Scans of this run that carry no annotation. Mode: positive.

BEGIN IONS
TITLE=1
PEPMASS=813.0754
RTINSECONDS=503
795.6908 999
794.6874 478
651.6491 48
650.6431 43
633.6364 371
632.6348 245
615.6271 107
614.6230 86
282.2794 30
265.2714 72
264.2689 288
184.0730 985
END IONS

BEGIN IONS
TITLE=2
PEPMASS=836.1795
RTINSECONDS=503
836.1782 999
834.6771 30
821.7030 13
807.1390 17
806.6408 30
806.1512 23
796.5743 25
778.6084 25
777.5931 224
777.5290 13
776.5913 37
762.6352 26
695.6354 14
653.6068 109
653.5406 13
652.6001 24
638.6439 35
634.6409 13
633.6328 29
632.6329 22
616.6362 14
615.6258 28
614.6293 18
184.0728 59
END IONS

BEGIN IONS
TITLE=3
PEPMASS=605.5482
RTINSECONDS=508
605.5502 124
603.6606 31
587.5960 308
575.5958 81
283.2827 124
282.2794 145
265.2722 835
264.2687 999
253.2717 70
252.2685 93
250.2527 39
237.2403 78
236.2370 109
END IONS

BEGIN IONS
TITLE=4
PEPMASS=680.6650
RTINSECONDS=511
680.6682 999
670.6093 126
663.4548 422
624.3600 37
607.3894 107
604.5988 16
575.4946 16
551.3310 61
513.2396 15
495.2669 56
409.3388 15
407.3073 20
88.1125 13
59.0622 95
END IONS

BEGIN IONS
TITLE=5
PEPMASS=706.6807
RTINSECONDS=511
706.6815 999
704.4405 22
704.3637 15
689.5899 44
688.6626 25
647.5453 139
646.6148 12
630.6193 73
629.5358 15
604.6048 7
526.9011 10
517.4334 13
435.3465 20
264.2728 19
262.2523 6
186.0747 9
185.0759 9
184.0733 67
59.0623 175
END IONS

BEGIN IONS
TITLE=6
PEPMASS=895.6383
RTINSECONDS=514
895.6402 999
837.6815 386
835.6699 13
778.6078 127
654.6158 41
184.0734 16
END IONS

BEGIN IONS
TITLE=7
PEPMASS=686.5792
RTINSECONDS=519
686.5865 999
668.6335 24
523.4804 9
413.2236 8
394.3965 8
391.2820 28
279.1619 16
273.2466 9
264.2698 7
262.2513 47
250.2507 8
149.0235 20
END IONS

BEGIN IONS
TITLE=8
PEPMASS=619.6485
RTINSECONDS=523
601.6091 399
589.6082 111
283.2819 104
282.2790 121
269.2659 58
268.2623 74
265.2711 721
264.2678 999
253.2704 72
252.2669 85
251.2555 372
250.2520 480
239.2558 36
238.2524 46
END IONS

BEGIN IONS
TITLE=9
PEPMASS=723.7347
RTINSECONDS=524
723.7325 999
706.5073 288
664.4550 75
663.5210 50
663.4518 222
618.6157 338
618.5947 48
580.3628 70
551.3269 68
540.4762 60
495.2569 29
467.3810 56
370.3467 62
369.3601 37
355.1870 61
264.2686 63
93.0711 25
88.1129 598
59.0629 20
END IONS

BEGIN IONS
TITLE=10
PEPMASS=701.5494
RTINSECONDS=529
701.5477 999
699.2908 17
683.7216 7
683.5323 15
672.6255 131
641.3489 13
603.5284 13
603.5157 5
601.5313 9
581.5387 32
501.4689 11
333.2030 79
283.2826 7
184.0720 59
END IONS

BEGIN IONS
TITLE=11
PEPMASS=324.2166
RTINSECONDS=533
324.2122 420
289.1712 189
279.1610 845
263.9748 60
205.0865 265
149.0227 999
117.0945 40
END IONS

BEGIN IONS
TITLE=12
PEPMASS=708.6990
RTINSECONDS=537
708.6973 999
698.6414 9
663.4385 13
659.6373 9
632.6352 44
603.5361 11
575.4941 27
549.4901 8
521.4594 13
437.3614 9
435.3453 23
411.3442 24
409.3332 7
264.2675 27
88.1128 19
59.0623 213
END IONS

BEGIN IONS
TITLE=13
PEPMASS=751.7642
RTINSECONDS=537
751.7634 525
711.3779 999
710.3804 426
709.3764 38
692.4893 51
646.6439 72
632.6404 71
568.5065 63
450.3704 45
450.3435 30
432.3492 57
102.1284 271
88.1139 193
END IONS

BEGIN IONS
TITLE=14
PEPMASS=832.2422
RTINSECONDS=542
832.2433 999
829.9053 15
773.5122 240
772.6047 39
649.5165 250
627.5348 22
577.1308 27
503.1095 52
489.0610 14
429.0887 34
415.0386 35
355.0701 280
341.0179 27
299.0635 16
295.1020 12
281.0509 75
266.9998 21
221.0837 40
207.0321 14
186.0778 17
185.0756 42
184.0726 203
146.9805 16
END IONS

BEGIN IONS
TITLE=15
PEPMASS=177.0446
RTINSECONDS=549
177.0473 151
160.1120 47
160.0735 72
159.0797 79
159.0528 36
159.0318 204
149.0225 509
144.0840 54
134.0962 470
132.0835 59
131.0852 49
121.0998 44
121.0287 47
119.0861 31
119.0279 46
116.9836 83
115.0557 30
98.9759 999
71.9565 72
65.0424 57
62.9839 36
59.0623 50
59.0513 35
56.9660 113
54.9876 59
END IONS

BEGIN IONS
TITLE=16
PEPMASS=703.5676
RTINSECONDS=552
703.5707 999
685.6779 11
685.5571 16
640.6312 100
615.4730 31
360.3519 59
344.2602 13
343.2578 18
335.2201 13
184.0719 252
END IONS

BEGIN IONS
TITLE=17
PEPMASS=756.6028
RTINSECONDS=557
756.6069 999
714.6000 14
697.4760 10
696.5860 338
416.3081 16
397.2915 16
355.2523 72
337.2409 147
184.0724 24
END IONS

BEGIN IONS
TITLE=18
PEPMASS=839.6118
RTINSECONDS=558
822.6674 133
804.6638 37
792.5627 88
781.5558 155
780.6142 319
779.5935 999
778.6016 42
774.5445 136
762.5121 244
761.4997 42
754.5354 33
656.6267 98
624.4999 36
598.4919 45
596.4828 39
595.4684 31
570.4603 34
546.4601 79
545.4541 50
544.4445 81
543.4416 47
542.4307 43
522.2608 33
449.3603 46
420.2508 44
184.0735 95
END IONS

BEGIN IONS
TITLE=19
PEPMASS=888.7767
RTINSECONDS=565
871.7399 267
871.6895 256
864.6819 82
830.5693 91
828.6772 72
828.4216 72
806.5571 86
649.5223 82
647.5012 88
623.5000 93
621.4861 204
619.4716 93
615.4957 265
603.5358 201
601.5167 645
599.5049 75
595.4768 77
591.4969 565
591.4357 168
589.4813 999
577.5226 69
575.5058 96
571.4714 71
569.4581 465
567.4415 244
543.4410 237
337.2734 75
335.2660 77
END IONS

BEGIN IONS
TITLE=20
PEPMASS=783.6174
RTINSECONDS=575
783.6125 999
781.0548 9
724.4937 40
600.5026 21
578.5267 7
185.0756 34
184.0726 235
END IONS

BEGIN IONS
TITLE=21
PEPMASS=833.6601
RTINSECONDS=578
833.6596 999
830.9558 19
774.6038 9
774.5729 32
774.5167 43
773.6915 8
773.6542 6
773.6150 6
773.5051 12
731.5894 10
650.5876 18
650.5190 36
649.5115 23
621.4955 7
562.4744 5
559.4410 7
185.0744 15
184.0726 77
END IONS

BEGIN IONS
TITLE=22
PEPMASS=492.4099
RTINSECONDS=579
492.4084 677
475.2979 102
432.8757 32
419.2352 135
411.0990 79
363.1711 245
307.1087 94
102.1275 999
88.1140 69
60.0844 42
END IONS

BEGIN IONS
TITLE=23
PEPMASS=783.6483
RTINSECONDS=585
781.1295 84
724.4932 153
723.5099 46
600.5003 197
185.0735 123
184.0723 999
END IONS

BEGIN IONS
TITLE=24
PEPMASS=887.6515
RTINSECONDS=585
887.6516 931
870.7275 310
852.7159 52
614.4870 47
613.4796 40
597.4872 42
578.5226 274
577.5173 136
576.5071 999
575.5031 553
573.4862 35
547.4716 84
545.4521 73
END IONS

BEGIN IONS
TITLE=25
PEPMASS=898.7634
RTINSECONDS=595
898.7681 999
881.7388 37
849.6954 458
621.4824 36
604.5344 22
603.5231 41
602.5141 29
601.5112 46
600.5052 40
599.4973 42
595.4736 14
578.5125 15
577.5064 37
576.5012 34
575.4911 23
569.4554 49
551.4947 14
547.4745 32
END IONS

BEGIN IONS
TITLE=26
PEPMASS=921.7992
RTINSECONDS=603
918.8096 46
904.7491 469
886.7379 42
650.5234 73
648.5085 297
647.5043 126
626.5239 159
625.5212 71
624.5081 330
623.5040 145
622.4925 147
621.4883 61
602.5233 120
601.5199 66
600.5082 361
599.5042 195
598.4918 38
576.5083 999
575.5046 631
574.4916 120
573.4888 63
339.2899 51
337.2743 48
313.2747 46
312.2411 41
311.2371 91
293.2263 37
END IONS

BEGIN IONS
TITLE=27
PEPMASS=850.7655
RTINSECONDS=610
850.7669 999
833.7419 51
825.6963 15
815.6636 15
606.5368 7
605.5314 50
604.5237 55
603.5251 26
602.5211 12
579.5145 46
578.5095 71
577.5081 115
576.4969 95
575.4915 48
574.4982 18
573.4855 6
554.5054 12
553.5026 66
552.4984 103
551.4901 117
550.4862 84
549.4785 45
548.4747 21
547.4731 8
520.4427 6
265.2466 8
184.0722 9
END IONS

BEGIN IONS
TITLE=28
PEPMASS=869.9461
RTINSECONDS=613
853.7509 185
853.7213 785
851.7591 369
603.5364 583
599.5066 968
597.4841 298
589.6027 576
588.6053 153
588.5854 345
588.4903 307
587.5844 115
586.5825 115
577.5176 152
575.4973 835
573.4781 454
571.4761 378
564.4969 150
551.4996 111
549.4854 408
535.4792 146
509.4641 500
287.2362 268
265.2704 585
264.2681 999
263.2563 154
262.2519 307
237.2375 146
121.1009 104
END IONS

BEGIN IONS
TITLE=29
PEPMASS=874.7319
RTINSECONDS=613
871.9528 49
857.7521 725
839.7399 101
603.5262 210
602.5228 169
601.5117 865
600.5080 733
599.5042 220
579.5267 249
578.5228 236
577.5107 999
576.5076 935
575.5004 612
574.4924 314
573.4885 89
264.2405 38
263.2363 52
262.2246 32
261.2212 37
END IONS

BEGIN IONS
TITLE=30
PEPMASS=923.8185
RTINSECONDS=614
920.8129 63
906.7632 798
888.7513 74
652.5380 57
650.5217 457
649.5182 180
628.5364 81
626.5227 485
625.5191 218
624.5062 523
623.5023 224
622.4902 63
604.5377 349
603.5340 187
602.5226 906
601.5186 476
600.5065 120
599.5032 62
578.5224 461
577.5189 286
576.5073 999
575.5033 619
340.2928 60
339.2899 101
337.2741 68
313.2528 81
287.2368 81
269.2262 59
END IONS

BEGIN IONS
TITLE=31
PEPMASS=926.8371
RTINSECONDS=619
923.8112 45
909.7812 999
891.7735 87
655.5541 42
653.5400 423
652.5371 333
651.5345 73
631.5568 54
630.5517 39
629.5411 402
628.5375 324
627.5266 582
626.5219 403
625.5164 109
605.5396 157
604.5366 156
603.5259 315
602.5211 256
601.5146 123
600.5052 45
579.5244 165
578.5208 172
577.5110 306
576.5061 286
575.5024 97
339.2872 45
316.2714 42
315.2661 46
END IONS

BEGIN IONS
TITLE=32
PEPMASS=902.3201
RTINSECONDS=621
902.3256 245
899.8940 35
891.7411 123
885.7800 256
884.7750 50
867.7705 53
629.5386 32
628.5270 68
613.8902 83
605.5386 334
604.5372 412
603.5260 999
602.5208 731
601.5184 287
597.8610 160
581.5294 84
580.5252 133
579.5241 139
578.5193 80
577.5148 43
END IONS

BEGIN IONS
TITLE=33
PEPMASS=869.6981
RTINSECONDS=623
869.7003 999
853.7288 189
615.6245 69
614.6231 30
613.6107 355
612.6096 96
599.4953 25
587.5940 216
586.5914 113
265.2711 130
264.2673 306
263.2548 100
262.2522 268
236.2357 52
END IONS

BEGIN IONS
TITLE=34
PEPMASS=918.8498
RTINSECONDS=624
918.8630 223
879.7399 48
615.8979 94
614.8957 999
614.6227 32
613.8920 981
612.8857 90
END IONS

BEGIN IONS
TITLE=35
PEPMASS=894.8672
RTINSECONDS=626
894.8599 999
891.9786 5
614.6221 142
612.6068 46
392.3882 11
264.2678 120
262.2530 33
END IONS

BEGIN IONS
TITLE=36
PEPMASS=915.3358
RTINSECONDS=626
915.3319 999
614.8931 16
613.8899 114
612.8841 310
611.8784 512
610.8716 476
609.8645 48
603.5312 20
601.5154 23
END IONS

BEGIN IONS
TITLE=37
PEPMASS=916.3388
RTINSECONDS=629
916.3405 999
905.7585 88
617.5404 16
614.8937 16
613.8907 155
612.8847 444
611.8790 459
610.8732 37
END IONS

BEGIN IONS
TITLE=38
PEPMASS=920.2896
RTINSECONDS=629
920.2909 999
917.3410 8
902.8808 12
616.9040 9
615.8981 258
614.8943 221
613.8912 72
612.8848 11
611.8815 12
577.5150 8
END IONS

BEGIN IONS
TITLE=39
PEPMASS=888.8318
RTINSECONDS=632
871.7739 138
870.8647 39
615.5331 176
606.6161 59
603.5334 227
601.5179 847
591.5334 847
589.5184 999
587.5023 49
577.5173 53
575.5019 124
END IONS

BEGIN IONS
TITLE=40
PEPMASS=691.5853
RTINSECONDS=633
674.5945 31
370.3559 999
369.3524 805
161.1324 36
147.1168 33
END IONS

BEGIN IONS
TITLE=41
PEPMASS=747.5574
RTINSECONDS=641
747.5581 999
687.5402 18
379.2816 13
379.2148 123
370.3509 29
369.3505 298
337.2052 64
319.1933 225
259.2422 12
257.2258 13
243.2081 12
233.2263 13
219.2104 9
184.0719 10
175.1475 13
161.1308 22
149.1311 9
147.1164 18
135.1161 13
133.1008 11
END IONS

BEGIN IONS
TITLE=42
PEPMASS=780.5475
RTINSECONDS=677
780.5515 999
763.6436 5
745.6183 10
721.4789 112
597.4860 111
575.5075 26
535.4636 7
521.4608 11
509.4621 5
507.4397 6
184.0742 19
146.9813 12
END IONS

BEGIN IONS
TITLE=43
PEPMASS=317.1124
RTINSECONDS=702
317.1142 999
300.2552 24
300.1520 16
299.2126 24
299.1931 24
275.1049 30
274.9746 128
272.0807 22
271.2076 69
258.2549 15
257.2466 29
257.0781 25
256.9633 313
231.9684 14
217.0411 13
216.0868 20
215.0590 20
197.0452 51
196.9685 13
196.9507 45
174.0104 33
133.1005 30
128.9575 21
107.9651 19
98.9765 27
89.1133 39
88.1159 27
80.9475 33
END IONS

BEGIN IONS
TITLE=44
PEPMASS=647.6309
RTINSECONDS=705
647.6323 999
629.5240 12
629.2957 6
587.9609 9
587.9216 6
527.8960 10
526.8852 7
441.2870 7
347.1821 6
291.1103 5
113.1346 6
85.1011 11
71.0854 9
END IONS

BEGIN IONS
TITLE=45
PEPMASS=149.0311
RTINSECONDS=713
121.0283 999
93.0341 260
80.0265 51
65.0404 953
END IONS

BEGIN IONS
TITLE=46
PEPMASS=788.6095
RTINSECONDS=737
788.6107 999
729.4833 11
186.0757 9
185.0759 31
184.0725 257
END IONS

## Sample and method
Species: Homo sapiens
Preparation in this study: Serum lipid extraction.
Method: LC-QTOF positive mode
Material: serum
Clinical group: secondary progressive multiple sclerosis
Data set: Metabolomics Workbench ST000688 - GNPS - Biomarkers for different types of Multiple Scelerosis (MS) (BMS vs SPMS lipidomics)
